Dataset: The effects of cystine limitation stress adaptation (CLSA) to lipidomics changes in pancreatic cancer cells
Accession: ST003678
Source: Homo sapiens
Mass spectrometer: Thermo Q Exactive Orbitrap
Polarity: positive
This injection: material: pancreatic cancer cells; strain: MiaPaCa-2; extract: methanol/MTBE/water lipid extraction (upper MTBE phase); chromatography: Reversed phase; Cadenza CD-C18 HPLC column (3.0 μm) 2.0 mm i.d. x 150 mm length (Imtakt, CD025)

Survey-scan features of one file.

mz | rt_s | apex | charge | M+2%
495.3001 | 400 | 3.4e5 | - | -
195.1381 | 402 | 4.1e5 | - | -
579.3942 | 402 | 3.4e5 | - | -
548.3071 | 404 | 3.3e5 | - | -
312.3625 | 411 | 1.3e6 | 1 | -
538.3585 | 413 | 4.0e5 | - | -
516.3170 | 413 | 3.5e5 | - | -
256.2635 | 415 | 7.1e5 | - | -
314.2690 | 415 | 4.5e5 | - | -
432.2234 | 417 | 3.6e5 | - | -
494.3608 | 418 | 5.1e5 | - | -
424.3423 | 420 | 6.5e5 | - | -
311.2581 | 420 | 5.6e5 | - | -
328.2847 | 420 | 4.1e5 | - | -
337.2051 | 420 | 4.1e5 | - | -
171.1573 | 420 | 3.8e5 | - | -
213.1122 | 424 | 5.5e5 | - | -
237.1697 | 424 | 4.4e5 | - | -
524.3715 | 424 | 4.0e5 | - | -
336.2532 | 427 | 3.8e5 | - | -
164.1435 | 428 | 3.4e5 | - | -
428.3737 | 431 | 9.8e5 | 1 | -
272.1857 | 431 | 8.0e5 | - | -
282.2792 | 433 | 7.3e5 | - | -
486.3429 | 433 | 4.2e5 | - | -
488.3586 | 433 | 4.2e5 | - | -
356.3159 | 433 | 3.9e5 | - | -
235.1693 | 433 | 3.7e5 | - | -
255.1227 | 433 | 3.6e5 | - | -
144.1748 | 436 | 4.6e6 | - | -
418.2438 | 436 | 1.1e6 | - | -
319.1947 | 436 | 8.6e5 | - | -
376.1968 | 436 | 8.0e5 | - | -
480.2807 | 436 | 6.6e5 | - | -
244.2272 | 436 | 6.5e5 | - | -
345.2467 | 436 | 5.6e5 | - | -
220.1181 | 436 | 4.5e5 | - | -
438.2334 | 436 | 4.5e5 | - | -
182.9854 | 438 | 1.0e6 | - | -
422.2386 | 438 | 6.6e5 | - | -
394.2801 | 438 | 5.3e5 | - | -
430.2437 | 438 | 4.6e5 | - | -
522.3640 | 438 | 4.3e5 | - | -
294.1915 | 438 | 4.1e5 | - | -
451.2734 | 438 | 3.5e5 | - | -
496.4209 | 441 | 4.0e5 | - | -
342.2276 | 443 | 9.3e5 | - | -
197.1174 | 443 | 4.3e5 | - | -
474.2700 | 443 | 4.1e5 | - | -
420.2594 | 445 | 3.2e6 | - | -
432.2959 | 445 | 2.8e6 | 1 | -
346.2589 | 445 | 2.5e6 | 1 | -
332.2069 | 445 | 1.9e6 | 1 | -
419.2838 | 445 | 1.6e6 | - | -
316.2120 | 445 | 1.5e6 | - | -
407.2837 | 445 | 1.1e6 | - | -
364.2695 | 445 | 1.1e6 | - | -
292.1755 | 445 | 1.0e6 | - | -
430.2802 | 445 | 9.1e5 | 1 | -
446.2754 | 445 | 9.1e5 | - | -
375.2574 | 445 | 8.9e5 | - | -
492.2808 | 445 | 8.5e5 | - | -
532.3482 | 445 | 8.3e5 | - | -
366.2489 | 445 | 7.0e5 | - | -
324.2018 | 445 | 6.1e5 | - | -
290.2327 | 445 | 5.9e5 | - | -
270.2791 | 445 | 5.8e5 | - | -
576.3744 | 445 | 5.6e5 | - | -
424.2908 | 445 | 4.9e5 | - | -
327.1415 | 445 | 4.8e5 | - | -
546.3639 | 445 | 4.4e5 | - | -
522.2914 | 445 | 4.3e5 | - | -
406.3165 | 445 | 3.9e5 | - | -
400.3058 | 445 | 3.8e5 | - | -
472.3273 | 445 | 3.8e5 | - | -
490.2651 | 445 | 3.8e5 | - | -
502.3012 | 445 | 3.5e5 | - | -
500.3221 | 445 | 3.4e5 | - | -
413.1785 | 445 | 3.4e5 | - | -
362.2538 | 447 | 4.2e6 | - | -
158.1905 | 447 | 3.3e6 | - | -
346.2226 | 447 | 2.9e6 | - | -
348.2382 | 447 | 2.8e6 | 1 | -
378.2488 | 447 | 2.5e6 | 1 | -
334.2224 | 447 | 2.3e6 | - | -
332.2432 | 447 | 2.2e6 | - | -
320.2069 | 447 | 2.2e6 | - | -
318.2276 | 447 | 2.0e6 | 1 | -
304.2119 | 447 | 1.9e6 | - | -
290.1963 | 447 | 1.9e6 | - | -
380.2282 | 447 | 1.6e6 | 1 | -
372.2747 | 447 | 1.4e6 | - | -
406.2438 | 447 | 1.4e6 | - | -
424.3422 | 447 | 1.2e6 | - | -
300.1807 | 447 | 8.8e5 | - | -
350.1810 | 447 | 7.9e5 | - | -
389.2731 | 447 | 7.4e5 | - | -
227.1279 | 447 | 6.8e5 | - | -
284.2948 | 447 | 5.6e5 | - | -
295.1153 | 447 | 5.1e5 | - | -
378.2851 | 447 | 4.2e5 | - | -
536.3070 | 447 | 4.0e5 | - | -
444.3321 | 447 | 3.9e5 | - | -
348.3108 | 447 | 3.8e5 | - | -
486.3064 | 447 | 3.6e5 | - | -
474.3429 | 447 | 3.5e5 | - | -
223.0966 | 447 | 3.4e5 | - | -
562.3956 | 447 | 3.3e5 | - | -
386.2539 | 450 | 1.3e6 | - | -
335.1896 | 450 | 1.0e6 | - | -
330.1912 | 450 | 7.9e5 | - | -
458.3115 | 450 | 7.1e5 | - | -
328.2119 | 450 | 6.7e5 | - | -
452.3947 | 450 | 5.1e5 | - | -
394.2075 | 450 | 4.7e5 | - | -
179.1068 | 450 | 4.4e5 | - | -
400.2332 | 450 | 3.8e5 | - | -
446.2386 | 450 | 3.5e5 | - | -
492.4053 | 450 | 3.3e5 | - | -
552.3381 | 452 | 6.6e5 | - | -
410.2388 | 452 | 6.6e5 | - | -
318.1548 | 452 | 4.7e5 | - | -
418.3166 | 452 | 3.9e5 | - | -
184.9857 | 452 | 3.8e5 | - | -
397.1835 | 452 | 3.4e5 | - | -
144.1748 | 456 | 4.4e6 | - | -
436.3551 | 456 | 3.2e6 | 1 | -
349.2054 | 456 | 4.3e5 | - | -
465.3256 | 459 | 4.7e5 | - | -
155.1067 | 462 | 4.9e5 | - | -
249.1528 | 462 | 3.4e5 | - | -
400.3788 | 463 | 9.0e5 | - | -
408.3685 | 463 | 5.6e5 | - | -
379.2820 | 463 | 4.9e5 | - | -
375.3301 | 463 | 4.7e5 | - | -
352.2331 | 463 | 4.0e5 | - | -
494.2599 | 463 | 3.3e5 | - | -
298.3469 | 466 | 1.2e6 | 1 | -
550.3872 | 466 | 8.8e5 | - | -
448.3275 | 466 | 8.6e5 | - | -
357.3001 | 466 | 6.1e5 | - | -
478.3379 | 466 | 5.1e5 | - | -
530.3327 | 468 | 3.8e5 | - | -
505.3565 | 468 | 3.4e5 | - | -
405.2453 | 471 | 3.8e6 | - | -
364.2331 | 471 | 2.7e6 | 1 | -
182.9853 | 471 | 1.3e6 | - | -
477.3256 | 471 | 6.8e5 | - | -
526.2863 | 471 | 4.9e5 | - | -
258.2065 | 471 | 4.8e5 | - | -
466.3015 | 471 | 4.7e5 | - | -
292.2120 | 471 | 4.2e5 | - | -
201.1123 | 471 | 4.0e5 | - | -
502.3379 | 474 | 7.7e5 | - | -
284.3313 | 474 | 6.2e5 | - | -
594.3850 | 474 | 5.0e5 | - | -
271.1541 | 476 | 5.6e5 | - | -
338.1810 | 476 | 4.7e5 | - | -
364.3421 | 476 | 4.3e5 | - | -
423.2783 | 476 | 3.6e5 | - | -
331.2843 | 478 | 1.6e6 | - | -
473.3664 | 478 | 7.0e5 | - | -
421.2992 | 478 | 6.0e5 | - | -
356.2796 | 478 | 5.8e5 | - | -
291.1633 | 478 | 4.8e5 | - | -
437.2942 | 478 | 4.3e5 | - | -
457.2047 | 478 | 3.8e5 | - | -
385.1837 | 478 | 3.7e5 | - | -
441.2098 | 478 | 3.5e5 | - | -
461.2939 | 478 | 3.3e5 | - | -
348.3109 | 480 | 4.4e6 | 1 | -
308.2068 | 480 | 1.0e6 | - | -
462.3426 | 480 | 6.3e5 | - | -
494.3329 | 480 | 5.5e5 | - | -
339.1416 | 480 | 5.5e5 | - | -
397.1835 | 480 | 5.1e5 | - | -
307.1947 | 480 | 5.0e5 | - | -
393.2315 | 480 | 4.9e5 | - | -
338.2173 | 480 | 4.7e5 | - | -
428.3009 | 480 | 4.5e5 | - | -
574.3588 | 480 | 3.6e5 | - | -
413.1786 | 484 | 6.6e5 | - | -
566.3174 | 484 | 5.9e5 | - | -
226.1802 | 484 | 5.4e5 | - | -
683.5440 | 484 | 5.2e5 | - | -
333.2467 | 484 | 5.0e5 | - | -
230.1389 | 484 | 4.9e5 | - | -
294.1549 | 484 | 4.5e5 | - | -
472.2909 | 484 | 3.9e5 | - | -
373.2782 | 484 | 3.8e5 | - | -
303.1998 | 484 | 3.4e5 | - | -
353.2662 | 486 | 2.0e6 | 1 | -
363.2212 | 486 | 1.2e6 | - | -
336.2381 | 486 | 1.0e6 | - | -
445.4000 | 486 | 8.5e5 | - | -
348.2745 | 486 | 7.8e5 | - | -
270.2792 | 486 | 6.8e5 | - | -
386.3268 | 486 | 5.3e5 | - | -
295.1155 | 486 | 4.3e5 | - | -
283.1154 | 486 | 4.3e5 | - | -
286.2378 | 486 | 4.1e5 | - | -
262.1286 | 486 | 3.5e5 | - | -
487.4473 | 488 | 2.1e6 | 1 | -
228.1960 | 488 | 1.2e6 | - | -
361.2416 | 488 | 7.4e5 | - | -
473.4316 | 488 | 7.3e5 | - | -
510.2913 | 488 | 7.3e5 | - | -
218.1388 | 488 | 7.2e5 | - | -
520.3123 | 488 | 5.8e5 | - | -
459.4155 | 488 | 5.8e5 | - | -
566.3537 | 488 | 5.7e5 | - | -
256.1544 | 488 | 5.7e5 | - | -
341.1573 | 488 | 4.5e5 | - | -
450.2337 | 488 | 4.4e5 | - | -
522.2915 | 488 | 4.0e5 | - | -
560.3797 | 488 | 3.7e5 | - | -
568.3330 | 488 | 3.5e5 | - | -
408.3092 | 488 | 3.5e5 | - | -
242.2843 | 488 | 3.4e5 | - | -
608.3642 | 488 | 3.4e5 | - | -
209.1538 | 491 | 3.8e5 | - | -
459.2206 | 491 | 3.5e5 | - | -
292.1391 | 491 | 3.4e5 | - | -
495.3003 | 491 | 3.3e5 | - | -
289.2204 | 496 | 5.0e5 | - | -
332.2796 | 496 | 4.4e5 | - | -
496.3121 | 496 | 3.9e5 | - | -
564.3745 | 496 | 3.7e5 | - | -
402.3582 | 496 | 3.6e5 | - | -
518.2965 | 496 | 3.5e5 | - | -
374.3267 | 497 | 6.1e6 | 1 | -
379.2817 | 497 | 1.3e6 | - | -
402.2489 | 497 | 1.1e6 | - | -
260.1857 | 497 | 1.1e6 | - | -
374.2175 | 497 | 8.8e5 | - | -
357.3001 | 497 | 8.7e5 | - | -
380.2646 | 497 | 6.1e5 | - | -
306.2276 | 497 | 5.8e5 | - | -
458.4208 | 497 | 5.1e5 | - | -
564.3381 | 497 | 4.4e5 | - | -
419.3160 | 497 | 4.3e5 | - | -
474.3429 | 497 | 3.7e5 | - | -
482.3244 | 499 | 3.9e6 | 1 | -
534.3281 | 499 | 8.0e5 | - | -
234.1701 | 499 | 3.9e5 | - | -
417.3043 | 499 | 3.7e5 | - | -
185.1731 | 499 | 3.5e5 | - | -
374.2539 | 502 | 3.6e6 | - | -
504.3536 | 502 | 9.6e5 | - | -
182.9853 | 502 | 5.0e5 | - | -
478.2651 | 502 | 4.4e5 | - | -
546.3644 | 502 | 3.9e5 | - | -
432.3323 | 502 | 3.4e5 | - | -
144.1748 | 504 | 4.3e6 | - | -
388.3939 | 504 | 3.8e5 | - | -
387.2575 | 504 | 3.6e5 | - | -
476.3585 | 509 | 7.2e5 | - | -
323.1897 | 509 | 6.2e5 | - | -
392.3008 | 509 | 5.3e5 | - | -
366.2124 | 509 | 5.0e5 | - | -
199.0966 | 509 | 3.3e5 | - | -
335.2259 | 512 | 3.8e5 | - | -
538.3226 | 512 | 3.5e5 | - | -
155.1068 | 514 | 4.8e5 | - | -
401.2732 | 514 | 3.5e5 | - | -
299.1490 | 514 | 3.5e5 | - | -
502.3015 | 516 | 3.6e5 | - | -
328.2483 | 520 | 8.3e5 | - | -
230.1752 | 520 | 8.0e5 | - | -
351.2572 | 520 | 5.2e5 | - | -
500.3224 | 520 | 3.3e5 | - | -
536.3071 | 520 | 3.3e5 | - | -
438.2698 | 522 | 1.0e6 | - | -
304.2484 | 522 | 6.8e5 | - | -
216.1960 | 522 | 4.8e5 | - | -
166.0977 | 522 | 3.3e5 | - | -
407.2471 | 522 | 3.3e5 | - | -
289.1647 | 524 | 7.7e5 | - | -
286.2015 | 524 | 5.6e5 | - | -
380.2799 | 524 | 4.1e5 | - | -
458.2753 | 524 | 4.0e5 | - | -
288.1443 | 524 | 3.8e5 | - | -
188.1283 | 527 | 1.0e6 | - | -
181.1701 | 527 | 4.5e5 | - | -
269.1382 | 527 | 3.7e5 | - | -
289.1841 | 530 | 3.4e5 | - | -
360.2382 | 532 | 3.2e6 | - | -
421.2635 | 532 | 7.7e5 | - | -
209.2014 | 532 | 5.6e5 | - | -
384.3838 | 532 | 5.0e5 | - | -
305.2153 | 532 | 4.4e5 | - | -
317.2154 | 532 | 3.7e5 | - | -
263.1685 | 532 | 3.6e5 | - | -
209.1173 | 532 | 3.5e5 | - | -
566.3178 | 536 | 4.2e5 | - | -
274.2013 | 538 | 1.6e6 | - | -
326.3055 | 538 | 1.0e6 | - | -
444.2959 | 538 | 8.4e5 | - | -
258.1701 | 538 | 5.2e5 | - | -
194.1178 | 538 | 4.1e5 | - | -
390.2125 | 540 | 8.8e5 | - | -
300.2172 | 540 | 6.3e5 | - | -
400.3425 | 540 | 6.3e5 | - | -
521.3519 | 540 | 5.6e5 | - | -
358.2954 | 540 | 4.4e5 | - | -
522.3640 | 540 | 3.9e5 | - | -
453.2528 | 540 | 3.8e5 | - | -
213.1487 | 540 | 3.8e5 | - | -
375.2939 | 540 | 3.5e5 | - | -
508.3767 | 545 | 5.2e6 | 1 | -
473.4317 | 545 | 6.9e5 | - | -
226.1803 | 545 | 3.5e5 | - | -
548.3071 | 545 | 3.3e5 | - | -
487.4474 | 547 | 1.6e6 | 1 | -
228.1960 | 547 | 1.2e6 | - | -
244.1909 | 547 | 1.1e6 | 1 | -
445.4000 | 547 | 7.6e5 | 1 | -
459.4157 | 547 | 5.1e5 | - | -
173.2095 | 547 | 5.0e5 | - | -
402.3583 | 547 | 3.6e5 | - | -
386.3265 | 550 | 4.2e5 | - | -
168.1384 | 552 | 3.5e5 | - | -
327.0083 | 554 | 6.6e5 | - | -
255.1592 | 554 | 6.5e5 | - | -
330.2276 | 559 | 2.0e6 | - | -
358.2225 | 561 | 1.1e6 | - | -
418.3169 | 561 | 3.3e5 | - | -
903.3986 | 566 | 2.5e6 | 1 | -
987.4926 | 566 | 9.1e5 | - | -
944.4418 | 566 | 6.0e5 | - | -
568.3332 | 567 | 3.3e5 | - | -
902.3953 | 571 | 4.0e6 | - | -
986.4889 | 571 | 1.7e6 | - | -
972.4729 | 571 | 7.6e5 | 1 | -
885.3660 | 571 | 7.4e5 | 1 | -
988.4949 | 571 | 3.9e5 | - | -
958.4568 | 571 | 3.8e5 | - | -
144.1748 | 573 | 5.4e6 | 1 | -
302.2327 | 573 | 1.4e6 | - | -
276.2171 | 573 | 8.7e5 | - | -
272.2221 | 573 | 7.3e5 | - | -
347.2261 | 573 | 5.3e5 | - | -
372.3474 | 573 | 4.2e5 | - | -
231.1229 | 573 | 3.7e5 | - | -
447.3151 | 576 | 8.3e5 | - | -
202.1803 | 576 | 4.9e5 | - | -
167.1068 | 576 | 4.6e5 | - | -
141.1387 | 576 | 4.4e5 | - | -
229.1437 | 576 | 4.1e5 | - | -
331.2311 | 576 | 4.1e5 | - | -
444.3324 | 576 | 3.9e5 | - | -
184.2062 | 576 | 3.3e5 | - | -
289.2206 | 578 | 4.7e5 | - | -
250.1286 | 580 | 3.4e5 | - | -
500.3223 | 580 | 3.3e5 | - | -
510.3926 | 583 | 2.1e6 | 1 | -
298.3106 | 583 | 5.4e5 | - | -
264.1807 | 583 | 5.4e5 | - | -
257.1385 | 583 | 3.3e5 | - | -
490.3897 | 586 | 7.4e5 | - | -
473.3666 | 586 | 5.6e5 | - | -
537.3469 | 586 | 5.5e5 | - | -
388.3060 | 586 | 5.3e5 | - | -
216.1596 | 586 | 4.5e5 | - | -
270.2065 | 586 | 3.7e5 | - | -
291.1998 | 586 | 3.4e5 | - | -
460.2909 | 588 | 1.2e6 | 1 | -
280.1628 | 588 | 5.3e5 | - | -
351.2573 | 588 | 4.9e5 | - | -
241.1436 | 588 | 4.3e5 | - | -
400.3062 | 588 | 4.0e5 | - | -
362.1812 | 588 | 3.7e5 | - | -
188.2285 | 588 | 3.6e5 | - | -
466.3294 | 591 | 2.7e6 | 1 | -
156.1749 | 591 | 4.0e5 | - | -
419.3162 | 592 | 4.5e5 | - | -
517.3681 | 594 | 5.2e5 | - | -
504.3898 | 594 | 4.6e5 | - | -
548.3073 | 594 | 3.4e5 | - | -
462.2707 | 596 | 7.2e5 | - | -
492.4052 | 596 | 4.6e5 | - | -
359.2625 | 596 | 4.5e5 | - | -
516.3173 | 596 | 3.7e5 | - | -
428.2647 | 596 | 3.6e5 | - | -
518.3699 | 596 | 3.4e5 | - | -
442.2804 | 599 | 4.1e5 | - | -
644.5037 | 599 | 4.1e5 | - | -
543.3833 | 601 | 7.6e5 | 1 | -
472.2910 | 601 | 3.3e5 | - | -
481.3201 | 603 | 3.4e5 | - | -
360.3110 | 608 | 4.9e5 | - | -
159.1939 | 608 | 4.6e5 | - | -
288.2535 | 608 | 3.7e5 | - | -
383.1678 | 608 | 3.4e5 | - | -
388.2695 | 610 | 2.8e6 | - | -
416.2645 | 610 | 1.3e6 | - | -
416.3010 | 610 | 1.1e6 | - | -
403.2889 | 610 | 8.1e5 | - | -
435.2789 | 610 | 7.7e5 | - | -
289.1842 | 610 | 4.0e5 | - | -
